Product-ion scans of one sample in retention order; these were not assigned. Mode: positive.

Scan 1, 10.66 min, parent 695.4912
692.803 [52];
692.472 [100];
692.137 [63];
679.463 [54];
651.431 [38];
648.444 [28];
621.421 [41];
593.388 [40];
563.377 [48];
535.347 [31];
511.338 [33];
505.335 [47];
482.318 [42];
477.306 [31];
467.312 [28];
453.297 [34];
447.295 [58];
438.291 [37];
424.276 [37];
419.265 [44];
409.271 [30];
395.256 [32];
389.255 [46];
380.251 [30];
361.223 [27];
233.179 [30];
175.137 [38];
117.096 [62]

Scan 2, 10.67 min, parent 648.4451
648.446 [100];
645.681 [2];
622.424 [3];
621.420 [9];
564.383 [2];
563.378 [7];
525.355 [3];
506.342 [2];
505.337 [8];
496.833 [2];
496.333 [5];
467.813 [3];
467.313 [6];
448.299 [2];
447.296 [10];
438.794 [3];
438.291 [6];
409.773 [3];
409.271 [6];
389.255 [8];
380.251 [4];
371.244 [3];
351.229 [2];
331.213 [3];
313.203 [3];
186.130 [2];
175.138 [3];
117.097 [4]

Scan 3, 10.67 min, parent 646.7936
622.424 [28];
621.421 [95];
564.381 [24];
563.378 [81];
525.355 [26];
506.340 [25];
505.337 [83];
496.836 [25];
496.333 [39];
467.815 [28];
467.313 [50];
448.301 [26];
447.297 [100];
438.794 [28];
438.293 [52];
409.773 [28];
409.271 [52];
389.254 [70];
380.251 [40];
371.244 [24];
351.230 [26];
331.213 [27];
313.203 [26];
233.180 [21];
186.130 [20];
175.138 [38];
157.110 [19];
117.096 [43]

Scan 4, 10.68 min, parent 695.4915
692.807 [53];
692.470 [92];
692.141 [60];
679.462 [91];
651.433 [74];
621.420 [83];
593.388 [71];
563.378 [84];
540.360 [49];
535.349 [58];
511.341 [49];
505.337 [89];
496.334 [46];
482.317 [65];
477.306 [75];
467.314 [56];
453.298 [75];
447.296 [97];
438.292 [53];
424.277 [53];
419.266 [67];
409.271 [59];
395.255 [50];
389.255 [85];
361.224 [51];
175.138 [84];
157.128 [48];
117.097 [100]

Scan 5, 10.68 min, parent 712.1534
712.155 [100];
695.459 [6];
679.462 [7];
637.415 [4];
621.420 [7];
579.374 [4];
563.378 [6];
562.373 [4];
533.352 [5];
505.336 [7];
504.832 [4];
504.331 [6];
496.335 [4];
475.310 [6];
467.314 [5];
463.290 [4];
447.295 [8];
446.289 [7];
438.291 [5];
417.268 [6];
409.270 [5];
405.249 [5];
389.254 [5];
388.247 [5];
380.249 [4];
347.207 [4];
175.138 [4];
117.097 [6]

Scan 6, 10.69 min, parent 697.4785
697.479 [100];
679.463 [7];
651.431 [6];
621.421 [6];
593.389 [4];
563.378 [6];
540.360 [4];
535.348 [4];
511.339 [6];
505.339 [6];
496.335 [5];
482.819 [4];
482.318 [7];
477.309 [5];
467.313 [6];
453.298 [8];
447.296 [8];
438.292 [5];
424.277 [6];
419.265 [6];
409.272 [6];
395.256 [5];
389.253 [7];
380.250 [4];
366.235 [4];
361.223 [4];
175.138 [5];
117.096 [7]

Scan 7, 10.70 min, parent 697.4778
697.479 [100];
679.461 [7];
651.431 [6];
621.421 [7];
593.389 [5];
563.378 [6];
540.360 [4];
535.347 [4];
511.338 [5];
505.340 [7];
496.331 [4];
482.318 [7];
477.307 [5];
467.311 [6];
453.298 [7];
447.297 [8];
438.292 [6];
424.276 [7];
419.265 [6];
409.270 [7];
395.255 [5];
389.255 [7];
380.251 [5];
366.235 [4];
361.222 [4];
175.138 [5];
157.127 [4];
117.097 [6]

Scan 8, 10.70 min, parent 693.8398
692.138 [50];
679.462 [95];
651.432 [74];
621.421 [82];
593.389 [62];
563.377 [81];
540.358 [47];
535.348 [63];
511.339 [71];
505.338 [95];
496.332 [46];
482.318 [80];
477.306 [70];
467.312 [62];
453.298 [89];
447.297 [100];
438.292 [76];
424.277 [84];
419.265 [77];
409.271 [70];
395.254 [74];
389.255 [84];
380.251 [54];
361.226 [62];
233.180 [44];
175.139 [66];
157.127 [45];
117.096 [97]

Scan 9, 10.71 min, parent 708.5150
706.809 [75];
706.475 [100];
706.143 [76];
695.456 [65];
679.461 [71];
637.414 [55];
621.419 [77];
563.379 [66];
533.351 [54];
521.331 [51];
505.337 [93];
504.332 [59];
496.332 [45];
475.311 [81];
467.314 [49];
463.291 [51];
447.295 [100];
446.288 [68];
438.291 [55];
417.268 [54];
409.271 [59];
405.250 [51];
389.254 [72];
388.247 [49];
380.251 [44];
175.138 [61];
157.127 [45];
117.097 [90]

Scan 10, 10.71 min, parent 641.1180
622.424 [17];
621.421 [75];
564.384 [19];
563.380 [72];
525.354 [23];
506.339 [20];
505.337 [88];
496.335 [26];
467.313 [34];
448.300 [20];
447.296 [100];
438.794 [19];
438.291 [38];
409.271 [36];
389.255 [73];
380.250 [30];
371.243 [18];
351.229 [22];
331.213 [24];
313.202 [26];
233.180 [29];
186.129 [19];
175.138 [43];
157.126 [24];
157.111 [18];
117.097 [60];
115.081 [19];
99.086 [22]

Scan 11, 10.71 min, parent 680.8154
679.202 [28];
678.949 [44];
678.803 [19];
678.701 [51];
678.457 [65];
678.131 [64];
677.797 [100];
677.462 [85];
665.445 [27];
663.121 [19];
662.786 [19];
621.422 [35];
607.406 [22];
563.379 [28];
549.360 [20];
505.337 [27];
491.322 [29];
489.324 [25];
460.305 [22];
447.296 [34];
433.280 [27];
431.284 [22];
409.271 [20];
389.254 [24];
175.138 [26];
157.128 [19];
117.097 [39];
99.087 [21]

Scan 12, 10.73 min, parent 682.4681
682.468 [100];
680.468 [4];
679.459 [8];
665.446 [5];
663.120 [4];
662.786 [4];
621.421 [5];
607.403 [5];
563.380 [5];
549.364 [4];
518.347 [4];
505.336 [5];
491.323 [5];
489.324 [4];
467.311 [5];
460.305 [6];
447.296 [8];
438.291 [5];
433.282 [6];
431.281 [5];
409.269 [5];
402.262 [5];
389.253 [5];
380.251 [4];
375.239 [4];
373.241 [4];
175.138 [4];
117.097 [7]

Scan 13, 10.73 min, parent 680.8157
678.952 [49];
678.701 [73];
678.454 [67];
678.129 [59];
677.794 [100];
677.465 [71];
665.445 [45];
621.421 [49];
607.404 [43];
563.380 [45];
549.361 [38];
505.335 [50];
491.320 [42];
489.326 [38];
467.312 [32];
460.305 [36];
447.295 [53];
438.293 [34];
433.280 [52];
431.283 [46];
409.271 [35];
402.262 [30];
389.254 [44];
380.251 [29];
375.238 [30];
233.180 [31];
175.138 [43];
117.097 [56]

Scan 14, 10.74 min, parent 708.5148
706.810 [69];
706.476 [100];
706.141 [74];
695.459 [60];
682.802 [74];
682.470 [86];
682.134 [40];
679.461 [72];
637.414 [45];
621.424 [76];
563.378 [51];
505.336 [74];
504.329 [55];
475.308 [65];
467.311 [48];
463.290 [52];
447.294 [78];
446.289 [72];
438.290 [45];
417.268 [58];
409.270 [55];
405.249 [47];
389.254 [53];
388.247 [45];
380.250 [37];
233.180 [40];
175.138 [66];
117.097 [77]

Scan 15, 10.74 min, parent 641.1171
622.422 [16];
621.420 [72];
564.382 [18];
563.379 [73];
554.375 [16];
525.355 [30];
505.337 [82];
496.333 [27];
467.312 [38];
448.299 [17];
447.296 [100];
438.292 [40];
409.773 [18];
409.270 [44];
389.253 [69];
380.250 [38];
371.248 [23];
351.229 [15];
331.212 [24];
313.203 [21];
233.180 [31];
186.129 [20];
175.137 [53];
157.127 [20];
117.097 [61];
115.080 [22];
108.091 [15];
99.086 [22]

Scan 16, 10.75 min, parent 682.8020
682.803 [100];
680.464 [5];
679.463 [9];
665.446 [8];
621.421 [8];
607.404 [6];
563.377 [7];
549.363 [5];
518.347 [5];
505.336 [7];
496.333 [5];
491.321 [6];
489.326 [7];
467.310 [7];
460.806 [4];
460.305 [8];
447.295 [9];
438.292 [7];
433.278 [6];
431.283 [8];
409.269 [7];
402.262 [6];
389.252 [8];
380.249 [4];
375.238 [5];
373.240 [5];
175.138 [4];
117.096 [7]

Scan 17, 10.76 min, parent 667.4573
667.458 [100];
664.124 [5];
663.791 [5];
649.115 [4];
648.780 [9];
648.445 [15];
648.113 [16];
622.424 [4];
621.419 [11];
563.377 [10];
554.375 [4];
525.354 [4];
505.337 [13];
496.331 [7];
467.815 [5];
467.314 [8];
447.296 [13];
438.792 [4];
438.291 [9];
409.772 [4];
409.272 [10];
389.254 [9];
380.249 [9];
331.212 [4];
313.203 [5];
233.179 [4];
175.137 [7];
117.097 [9]

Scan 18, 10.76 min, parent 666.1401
664.125 [9];
663.789 [27];
663.455 [56];
663.121 [100];
662.786 [63];
648.448 [12];
648.111 [16];
622.425 [7];
621.418 [18];
564.382 [5];
563.378 [13];
525.352 [7];
505.336 [16];
496.334 [8];
467.815 [7];
467.311 [9];
448.300 [5];
447.295 [19];
438.795 [6];
438.292 [13];
409.270 [11];
389.254 [15];
380.250 [8];
313.203 [6];
186.129 [6];
175.138 [10];
157.127 [5];
117.096 [11]

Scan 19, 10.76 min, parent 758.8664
756.508 [30];
756.182 [33];
755.844 [50];
755.508 [71];
755.174 [51];
737.501 [42];
725.468 [30];
723.487 [30];
679.459 [45];
621.419 [41];
563.378 [50];
548.358 [30];
519.336 [46];
505.337 [44];
490.317 [30];
461.294 [40];
447.294 [43];
438.291 [34];
432.269 [33];
389.255 [34];
233.179 [51];
186.128 [28];
175.138 [81];
157.128 [51];
151.091 [30];
133.090 [35];
117.096 [100];
99.086 [48]

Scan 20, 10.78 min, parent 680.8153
665.444 [88];
621.419 [87];
607.404 [69];
563.380 [79];
549.363 [66];
518.345 [44];
505.337 [87];
496.332 [39];
491.320 [71];
489.322 [59];
467.311 [57];
460.806 [38];
460.303 [68];
447.295 [100];
438.291 [53];
433.279 [82];
431.283 [62];
409.270 [56];
402.261 [62];
389.253 [78];
380.249 [42];
375.238 [50];
373.239 [36];
233.178 [42];
175.138 [69];
157.127 [38];
117.096 [91];
99.086 [36]

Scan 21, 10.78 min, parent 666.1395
664.122 [13];
663.788 [26];
663.455 [55];
663.119 [100];
662.786 [68];
648.446 [17];
648.113 [17];
622.422 [15];
621.420 [40];
564.379 [15];
563.379 [43];
525.353 [15];
506.339 [13];
505.337 [48];
496.332 [22];
467.814 [17];
467.310 [29];
447.294 [52];
438.791 [17];
438.292 [32];
409.270 [30];
389.254 [36];
380.249 [24];
331.213 [15];
233.179 [14];
186.129 [14];
175.138 [25];
117.096 [27]

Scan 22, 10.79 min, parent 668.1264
668.127 [100];
648.780 [5];
648.446 [10];
648.111 [9];
621.419 [14];
563.377 [12];
525.855 [5];
525.354 [7];
505.336 [12];
496.835 [6];
496.331 [9];
467.814 [6];
467.312 [14];
448.298 [5];
447.295 [16];
438.792 [6];
438.290 [13];
409.771 [6];
409.270 [14];
389.254 [15];
380.249 [9];
371.242 [5];
351.229 [6];
331.213 [5];
313.202 [5];
233.179 [5];
175.137 [7];
117.096 [8]

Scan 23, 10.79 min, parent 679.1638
665.447 [83];
621.419 [90];
607.405 [70];
563.378 [74];
549.362 [58];
547.365 [40];
525.354 [50];
518.346 [52];
505.336 [100];
496.333 [46];
491.320 [78];
489.323 [78];
467.312 [64];
460.304 [84];
447.294 [99];
438.292 [81];
433.280 [92];
431.283 [89];
409.269 [59];
402.262 [75];
389.253 [84];
380.249 [56];
375.238 [63];
373.241 [50];
371.243 [41];
175.137 [65];
157.128 [40];
117.096 [81]

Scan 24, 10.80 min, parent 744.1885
741.502 [60];
741.168 [81];
740.831 [100];
740.496 [65];
739.488 [55];
737.503 [65];
681.444 [51];
679.462 [62];
621.418 [53];
563.381 [60];
555.366 [44];
526.343 [41];
505.338 [56];
497.325 [45];
468.305 [53];
449.273 [41];
447.295 [60];
446.287 [37];
439.282 [50];
438.292 [40];
410.262 [46];
389.253 [37];
233.179 [56];
175.138 [92];
157.127 [63];
117.097 [95];
115.081 [36];
99.086 [46]

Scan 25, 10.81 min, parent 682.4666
682.467 [100];
679.461 [5];
665.446 [5];
621.420 [5];
607.404 [4];
563.378 [4];
549.364 [3];
518.346 [3];
505.336 [5];
496.335 [3];
491.321 [4];
489.323 [4];
467.311 [4];
460.806 [2];
460.302 [4];
447.295 [6];
438.291 [4];
433.278 [5];
431.282 [4];
409.271 [4];
402.263 [4];
389.253 [4];
380.249 [3];
375.238 [3];
373.240 [3];
175.138 [3];
117.096 [4];
99.086 [2]

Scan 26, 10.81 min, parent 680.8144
665.445 [86];
621.418 [83];
607.402 [74];
563.378 [85];
549.363 [70];
525.352 [33];
518.346 [43];
505.336 [81];
496.332 [38];
491.321 [77];
489.325 [56];
467.312 [48];
460.806 [37];
460.303 [71];
447.295 [100];
438.290 [71];
433.280 [77];
431.282 [66];
409.269 [53];
402.262 [55];
389.253 [82];
380.248 [48];
375.239 [58];
373.241 [38];
233.179 [45];
175.137 [67];
157.126 [44];
117.096 [84]

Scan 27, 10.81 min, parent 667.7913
667.792 [100];
622.420 [3];
621.420 [8];
564.381 [2];
563.378 [8];
525.354 [4];
506.340 [3];
505.337 [8];
496.833 [3];
496.333 [5];
467.812 [4];
467.312 [7];
448.298 [2];
447.296 [10];
438.793 [4];
438.290 [7];
409.771 [3];
409.270 [8];
389.253 [8];
380.250 [6];
371.244 [3];
351.228 [3];
331.212 [2];
313.203 [3];
233.179 [3];
186.128 [2];
175.138 [4];
117.096 [5]

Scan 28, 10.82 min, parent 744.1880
741.500 [57];
741.169 [69];
740.832 [59];
740.492 [65];
739.487 [54];
737.503 [70];
681.443 [54];
679.462 [65];
623.398 [46];
621.418 [67];
563.380 [63];
505.336 [68];
497.321 [59];
496.328 [47];
468.300 [62];
467.310 [45];
447.296 [72];
439.282 [60];
438.292 [49];
410.259 [47];
409.269 [57];
389.253 [54];
233.179 [67];
175.138 [86];
157.127 [65];
117.097 [100];
115.080 [49];
99.086 [51]

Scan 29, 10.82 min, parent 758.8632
755.846 [46];
755.509 [63];
755.172 [46];
737.504 [70];
725.465 [52];
679.460 [69];
667.426 [50];
621.419 [62];
563.378 [53];
519.336 [48];
505.336 [58];
490.313 [55];
461.291 [55];
447.294 [76];
438.291 [48];
432.273 [51];
409.270 [51];
403.251 [48];
389.252 [59];
380.249 [55];
377.218 [46];
233.179 [53];
175.137 [88];
157.128 [54];
133.091 [47];
117.097 [100];
115.081 [50];
99.086 [63]

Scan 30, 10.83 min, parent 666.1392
663.121 [31];
622.423 [29];
621.419 [88];
564.381 [28];
563.378 [84];
525.856 [26];
525.353 [40];
506.340 [25];
505.336 [88];
496.833 [27];
496.332 [52];
467.813 [30];
467.311 [55];
448.298 [24];
447.295 [100];
438.792 [24];
438.290 [65];
409.771 [25];
409.271 [59];
389.253 [77];
380.249 [49];
351.228 [23];
331.212 [28];
313.201 [26];
233.179 [25];
186.128 [27];
175.138 [46];
117.096 [55]

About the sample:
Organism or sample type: Mus musculus
MS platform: impact
Method: LC-MS C18 positive ESI, maXis Impact
Health: healthy
Infection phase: post
Extract: 50% methanol
Material: feces
Time: day 10 post-infection
Treatment: uninfected control
Latitude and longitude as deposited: 32.84 N, 117.26 W
